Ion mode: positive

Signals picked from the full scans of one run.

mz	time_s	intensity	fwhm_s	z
391.278	533	2.3e1	4	-
182.960	534	7.2e1	48	-
133.930	534	3.8e1	42	-
140.954	535	8.0e1	5	-
153.959	535	3.0e1	3	-
174.957	535	3.0e1	8	-
119.956	536	2.7e1	14	-
267.894	537	2.6e1	13	-
125.964	537	5.8e1	52	-
113.015	537	3.0e1	9	-
106.904	537	2.7e1	11	-
289.291	537	2.5e1	5	-
153.959	538	3.1e1	17	-
149.022	538	1.0e2	18	-
156.987	538	3.1e1	6	-
223.984	538	2.7e1	11	-
108.961	539	2.4e1	10	-
178.991	540	4.8e1	6	-
114.956	540	3.8e1	14	-
108.514	540	2.6e1	9	-
141.959	541	4.7e1	12	-
245.881	541	2.5e1	4	-
281.047	542	2.3e1	14	-
102.091	542	2.8e1	20	-
124.964	542	2.5e1	5	-
100.957	543	3.1e1	9	-
313.898	543	2.5e1	8	-
102.127	543	2.3e1	14	-
142.988	544	3.9e1	7	-
111.518	545	4.2e1	7	-
277.178	545	3.8e1	5	1
140.991	546	9.2e1	8	-
158.961	546	5.8e1	26	-
135.926	546	3.0e1	42	-
106.907	546	2.8e1	51	-
277.173	547	3.9e1	6	-
108.515	547	2.7e1	37	-
144.984	548	2.3e1	5	-
135.929	548	2.2e1	4	-
102.091	549	2.7e1	8	-
178.988	549	4.3e1	7	-
289.285	550	2.5e1	14	-
176.956	550	2.2e1	7	-
178.989	551	4.8e1	38	-
124.962	551	3.0e1	21	-
100.956	551	2.8e1	6	-
223.981	551	2.5e1	4	-
297.083	551	2.4e1	4	-
185.920	553	2.4e1	9	-
113.964	554	4.8e1	20	-
174.955	554	3.2e1	15	-
156.991	554	3.0e1	5	-
141.982	554	3.6e1	7	-
186.978	555	7.8e1	15	-
154.967	555	6.3e1	5	-
114.957	556	3.8e1	12	-
119.959	556	2.5e1	15	-
186.975	556	6.7e1	6	-
141.955	558	4.1e1	15	-
277.179	558	3.8e1	9	-
156.986	558	3.7e1	15	-
277.174	558	2.9e1	4	-
112.516	559	2.9e1	23	-
153.955	559	2.6e1	5	-
140.993	559	8.5e1	14	-
185.923	559	2.6e1	8	-
316.278	560	2.8e1	4	-
223.986	560	2.7e1	7	-
141.981	562	4.7e1	3	-
156.989	562	2.3e1	3	-
186.979	562	6.6e1	4	-
174.957	563	2.6e1	9	-
106.909	563	2.4e1	6	-
114.959	564	4.7e1	8	-
267.894	564	2.3e1	11	-
100.959	565	4.0e1	12	-
327.004	565	2.4e1	5	-
142.990	566	4.0e1	14	-
147.933	567	1.0e2	148	-
323.137	567	2.3e1	4	-
243.879	567	5.6e1	8	-
497.645	567	2.8e1	6	-
313.901	567	2.7e1	5	-
297.079	568	3.2e1	24	-
156.989	568	2.8e1	7	-
111.519	569	5.0e1	10	-
245.879	569	2.7e1	7	-
194.116	569	2.5e1	3	-
114.956	570	3.3e1	6	-
108.963	570	2.7e1	14	-
102.127	570	2.6e1	6	-
317.279	571	3.6e1	7	-
108.906	572	2.7e1	53	-
140.993	572	9.0e1	14	-
141.954	572	3.6e1	3	-
313.898	572	2.4e1	5	-
327.007	572	2.4e1	6	-
158.960	573	4.4e1	8	-
288.280	573	3.3e1	2	-
102.506	573	3.1e1	38	-
